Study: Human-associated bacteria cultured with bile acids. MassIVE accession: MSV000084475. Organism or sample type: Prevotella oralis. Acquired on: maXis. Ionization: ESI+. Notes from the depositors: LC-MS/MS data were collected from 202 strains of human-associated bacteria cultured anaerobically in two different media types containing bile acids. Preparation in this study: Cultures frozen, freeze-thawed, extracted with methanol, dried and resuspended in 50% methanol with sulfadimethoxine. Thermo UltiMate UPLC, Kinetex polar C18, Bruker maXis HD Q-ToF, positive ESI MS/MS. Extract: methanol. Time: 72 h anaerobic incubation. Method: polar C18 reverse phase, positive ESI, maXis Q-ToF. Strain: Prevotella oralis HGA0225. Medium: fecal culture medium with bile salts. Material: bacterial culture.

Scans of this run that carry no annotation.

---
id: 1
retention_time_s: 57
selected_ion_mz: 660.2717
masses: [97.028, 115.039, 133.051, 144.100, 182.116, 200.129, 210.114, 218.140, 228.125, 246.134, 247.138, 248.147, 264.144, 360.165, 378.173, 396.190]
heights: [0.11, 0.04, 0.06, 0.07, 0.05, 0.13, 0.07, 0.10, 0.14, 1.00, 0.12, 0.04, 0.11, 0.04, 0.12, 0.04]

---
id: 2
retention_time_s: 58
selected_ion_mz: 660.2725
masses: [97.029, 115.039, 132.101, 182.118, 200.128, 218.141, 228.129, 229.132, 246.135, 247.134, 264.146, 378.179]
heights: [0.16, 0.08, 0.06, 0.08, 0.11, 0.15, 0.09, 0.06, 1.00, 0.16, 0.05, 0.09]

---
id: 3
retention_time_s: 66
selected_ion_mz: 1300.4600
masses: [120.083, 127.040, 145.050, 163.061, 166.086, 289.093, 325.115, 326.119, 487.167, 488.173, 649.221, 650.219, 754.621, 1300.477]
heights: [0.06, 0.05, 0.06, 0.19, 0.18, 0.07, 1.00, 0.16, 0.32, 0.07, 0.07, 0.06, 0.04, 0.09]

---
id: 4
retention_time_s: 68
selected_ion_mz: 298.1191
masses: [110.073, 120.081, 129.104, 131.057, 132.083, 135.029, 149.046, 152.058, 153.061, 166.074, 167.075, 209.129, 220.095, 234.111, 262.107]
heights: [0.04, 0.07, 0.06, 0.08, 0.09, 0.08, 0.15, 1.00, 0.04, 0.62, 0.09, 0.06, 0.07, 0.14, 0.04]

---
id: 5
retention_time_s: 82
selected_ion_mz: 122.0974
masses: [77.039, 78.984, 79.055, 80.059, 91.055, 95.051, 96.995, 102.049, 103.055, 104.058, 105.046, 105.071, 106.073, 120.080, 122.098]
heights: [0.64, 0.08, 0.60, 0.07, 0.15, 0.20, 0.08, 0.08, 1.00, 0.10, 0.21, 0.66, 0.19, 0.07, 0.05]

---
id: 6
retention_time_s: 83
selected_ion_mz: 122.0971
masses: [77.039, 78.046, 78.984, 79.056, 91.054, 93.056, 95.046, 103.055, 104.057, 105.046, 105.070, 106.073, 107.059, 119.068, 120.080]
heights: [0.46, 0.04, 0.04, 0.63, 0.07, 0.06, 0.06, 0.49, 0.25, 0.09, 1.00, 0.12, 0.04, 0.05, 0.04]

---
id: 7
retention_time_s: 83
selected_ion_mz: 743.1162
masses: [87.024, 105.070, 122.097, 235.083, 262.109, 311.108, 383.072, 426.096, 439.488, 459.821, 476.003, 477.982, 497.236, 523.657, 540.007, 569.011, 622.032, 623.030]
heights: [0.05, 0.20, 0.24, 0.06, 0.05, 0.05, 0.05, 0.04, 0.06, 0.05, 0.04, 0.06, 0.05, 0.05, 0.05, 0.07, 1.00, 0.12]

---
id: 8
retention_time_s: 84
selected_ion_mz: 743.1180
masses: [105.070, 106.075, 122.096, 123.098, 130.092, 199.024, 227.111, 244.131, 448.154, 622.031, 623.031, 624.023]
heights: [0.18, 0.05, 0.20, 0.06, 0.04, 0.05, 0.04, 0.07, 0.05, 1.00, 0.08, 0.04]

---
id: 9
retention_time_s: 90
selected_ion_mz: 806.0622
masses: [111.045, 141.020, 185.043, 186.042, 219.128, 227.058, 258.150, 311.166, 407.984, 424.432, 490.978, 495.264, 577.963, 590.867, 616.015, 625.149, 644.013, 725.666]
heights: [0.10, 0.11, 0.85, 0.14, 0.12, 0.17, 0.10, 0.11, 0.11, 0.10, 0.10, 0.10, 0.14, 0.11, 0.11, 0.11, 1.00, 0.17]

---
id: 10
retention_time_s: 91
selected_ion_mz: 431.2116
masses: [86.061, 120.080, 131.058, 132.080, 166.086, 174.090, 178.085, 198.096, 216.103, 234.113, 235.116, 244.098, 252.122, 262.109, 263.109, 280.118, 281.118, 366.159]
heights: [0.12, 0.22, 0.14, 0.17, 0.09, 0.07, 0.07, 0.06, 0.09, 0.60, 0.15, 0.08, 0.11, 0.35, 0.18, 1.00, 0.11, 0.09]

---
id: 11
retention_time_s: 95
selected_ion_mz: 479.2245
masses: [116.071, 150.093, 154.122, 168.103, 186.114, 199.118, 201.123, 204.126, 226.122, 252.004, 285.176, 293.152, 294.149, 318.156, 329.171, 345.195, 448.247, 461.215]
heights: [0.27, 0.22, 0.10, 0.11, 1.00, 0.14, 0.28, 0.26, 0.12, 0.11, 0.11, 0.34, 0.14, 0.83, 0.47, 0.11, 0.10, 0.10]

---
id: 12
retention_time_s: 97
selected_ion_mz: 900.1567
masses: [116.071, 136.076, 147.047, 279.136, 280.136]
heights: [0.25, 0.37, 0.05, 1.00, 0.21]

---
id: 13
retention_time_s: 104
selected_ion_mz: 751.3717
masses: [131.087, 217.050, 244.169, 279.135, 282.106, 283.110, 283.137, 301.118, 301.184, 302.207, 377.199, 438.688, 469.270, 473.697, 495.713, 526.301, 608.130, 751.376]
heights: [0.10, 0.10, 0.27, 0.12, 0.12, 0.11, 0.11, 0.11, 0.21, 0.12, 0.11, 0.11, 0.18, 0.13, 0.13, 0.11, 0.15, 1.00]

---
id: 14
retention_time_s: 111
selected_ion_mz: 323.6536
masses: [110.075, 116.071, 123.122, 175.127, 178.092, 182.068, 183.151, 186.087, 192.058, 210.080, 210.129, 211.144, 213.121, 214.128, 263.996, 268.137, 285.176, 287.068]
heights: [0.26, 0.29, 0.13, 0.17, 0.22, 0.15, 0.26, 0.13, 0.18, 0.15, 0.15, 0.30, 1.00, 0.18, 0.13, 0.26, 0.15, 0.13]

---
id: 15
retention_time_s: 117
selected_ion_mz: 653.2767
masses: [97.027, 136.077, 137.081, 169.097, 188.069, 192.103, 203.104, 204.108, 217.081, 230.081, 231.087, 237.125, 247.110, 265.124, 362.134, 363.142, 380.149, 405.173]
heights: [0.11, 1.00, 0.11, 0.06, 0.08, 0.31, 0.85, 0.08, 0.15, 0.08, 0.07, 0.26, 0.29, 0.08, 0.20, 0.05, 0.19, 0.06]

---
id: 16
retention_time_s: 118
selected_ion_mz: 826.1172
masses: [188.070, 189.074, 205.098, 622.030, 623.032]
heights: [0.39, 0.05, 0.14, 1.00, 0.13]

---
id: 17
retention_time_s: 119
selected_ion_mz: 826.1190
masses: [188.071, 205.097, 622.029, 623.031]
heights: [0.39, 0.10, 1.00, 0.10]

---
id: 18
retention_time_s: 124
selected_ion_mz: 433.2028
masses: [93.045, 118.065, 127.043, 132.067, 132.087, 146.061, 159.092, 187.070, 188.072, 189.075, 190.083, 202.132, 205.099, 205.143, 209.064, 250.886, 253.208, 273.133]
heights: [0.04, 0.07, 0.04, 0.06, 0.04, 0.25, 0.08, 0.07, 1.00, 0.14, 0.04, 0.05, 0.14, 0.04, 0.06, 0.04, 0.05, 0.05]

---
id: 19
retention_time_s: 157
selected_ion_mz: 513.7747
masses: [110.074, 120.082, 129.104, 136.077, 137.081, 155.082, 156.078, 183.150, 200.143, 217.134, 229.155, 235.141, 263.139, 337.223, 338.224, 365.214, 366.214, 423.242]
heights: [0.19, 0.19, 0.21, 1.00, 0.21, 0.41, 0.80, 0.30, 0.23, 0.66, 0.30, 0.24, 0.23, 0.43, 0.34, 0.21, 0.39, 0.25]

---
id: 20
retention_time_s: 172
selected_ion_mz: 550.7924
masses: [120.083, 136.076, 155.083, 156.084, 183.150, 213.088, 217.134, 230.114, 231.116, 235.145, 236.151, 240.172, 245.129, 252.135, 337.225, 338.228, 365.220, 366.228]
heights: [0.07, 0.40, 0.14, 0.07, 0.15, 0.17, 0.09, 1.00, 0.11, 0.13, 0.07, 0.07, 0.07, 0.13, 0.29, 0.11, 0.25, 0.07]

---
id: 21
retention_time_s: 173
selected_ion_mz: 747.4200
masses: [86.097, 136.075, 197.130, 200.137, 213.124, 214.126, 215.139, 228.137, 244.139, 341.179, 412.240, 427.262, 527.794, 633.860, 634.356, 634.871, 635.374, 650.582]
heights: [0.07, 0.11, 0.11, 0.13, 1.00, 0.10, 0.07, 0.16, 0.07, 0.06, 0.06, 0.06, 0.10, 0.44, 0.35, 0.17, 0.08, 0.05]

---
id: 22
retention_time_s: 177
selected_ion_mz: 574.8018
masses: [86.099, 110.072, 116.071, 127.088, 142.086, 183.152, 187.109, 188.111, 211.145, 215.103, 223.157, 229.155, 244.093, 251.153, 344.147, 458.191, 494.240, 495.228]
heights: [0.06, 0.19, 0.92, 0.07, 0.08, 0.08, 1.00, 0.06, 0.11, 0.22, 0.07, 0.06, 0.05, 0.15, 0.08, 0.09, 0.06, 0.07]

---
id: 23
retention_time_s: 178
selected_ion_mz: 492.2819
masses: [116.072, 140.072, 169.134, 185.086, 195.112, 197.129, 202.118, 212.104, 213.090, 263.140, 264.142, 296.198, 309.156, 360.191, 361.198, 381.213, 395.265, 435.168]
heights: [0.17, 0.22, 0.28, 0.12, 0.19, 0.30, 0.23, 0.16, 0.13, 0.88, 0.25, 0.35, 0.15, 1.00, 0.23, 0.21, 0.35, 0.13]

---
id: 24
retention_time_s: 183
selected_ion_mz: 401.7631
masses: [86.098, 110.072, 115.961, 120.079, 166.062, 178.135, 223.156, 224.156, 229.156, 230.159, 234.125, 251.151, 252.153, 261.137, 279.145, 364.237, 365.239, 376.194]
heights: [0.09, 0.11, 0.06, 0.08, 0.31, 0.09, 0.19, 0.08, 0.47, 0.12, 0.15, 1.00, 0.09, 0.10, 0.09, 0.56, 0.11, 0.13]

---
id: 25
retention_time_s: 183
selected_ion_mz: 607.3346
masses: [86.097, 133.061, 136.075, 155.081, 183.153, 185.164, 213.089, 213.162, 217.135, 230.114, 231.117, 233.128, 252.131, 337.227, 338.231, 365.220, 376.222, 594.317]
heights: [0.06, 0.05, 0.12, 0.10, 0.06, 0.09, 0.09, 0.08, 0.10, 1.00, 0.19, 0.07, 0.06, 0.27, 0.09, 0.24, 0.07, 0.06]

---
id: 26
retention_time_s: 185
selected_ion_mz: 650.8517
masses: [86.097, 173.129, 183.150, 201.124, 230.114, 231.118, 284.125, 300.192, 337.225, 338.224, 339.166, 357.180, 365.220, 399.203, 456.247, 594.322, 595.325, 609.339]
heights: [0.10, 0.14, 0.06, 0.22, 1.00, 0.10, 0.08, 0.15, 0.14, 0.06, 0.08, 0.10, 0.16, 0.07, 0.12, 0.18, 0.08, 0.09]

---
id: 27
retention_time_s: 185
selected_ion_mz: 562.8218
masses: [86.096, 124.119, 148.060, 171.150, 199.143, 217.135, 230.116, 245.115, 246.115, 260.117, 342.184, 373.175, 395.271, 455.264, 456.262, 472.289, 486.263, 556.323]
heights: [0.07, 0.06, 0.11, 0.22, 0.19, 0.06, 0.07, 1.00, 0.07, 0.08, 0.13, 0.08, 0.06, 0.09, 0.08, 0.12, 0.06, 0.08]

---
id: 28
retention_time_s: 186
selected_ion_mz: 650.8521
masses: [86.097, 173.128, 183.146, 201.124, 213.087, 217.134, 230.114, 231.116, 300.191, 337.226, 338.230, 357.178, 365.220, 366.219, 456.247, 463.252, 594.329, 609.343]
heights: [0.12, 0.27, 0.07, 0.36, 0.09, 0.07, 1.00, 0.13, 0.27, 0.22, 0.08, 0.09, 0.25, 0.07, 0.07, 0.08, 0.08, 0.12]

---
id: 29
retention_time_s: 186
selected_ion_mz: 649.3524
masses: [86.099, 173.131, 201.124, 213.089, 230.114, 231.118, 245.127, 252.132, 284.121, 300.193, 337.226, 357.179, 365.219, 366.225, 456.242, 581.340, 594.325, 609.345]
heights: [0.16, 0.16, 0.20, 0.18, 1.00, 0.08, 0.12, 0.06, 0.07, 0.22, 0.18, 0.10, 0.20, 0.12, 0.06, 0.06, 0.17, 0.13]

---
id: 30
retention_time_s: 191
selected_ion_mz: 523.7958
masses: [110.073, 199.069, 216.122, 226.107, 229.154, 230.159, 251.151, 295.032, 362.173, 364.235, 365.208, 368.855, 426.206, 449.218, 451.272, 467.224, 477.204, 495.211]
heights: [0.59, 0.09, 0.09, 0.09, 1.00, 0.16, 0.48, 0.09, 0.12, 0.10, 0.10, 0.14, 0.09, 0.17, 0.10, 0.23, 0.21, 0.24]
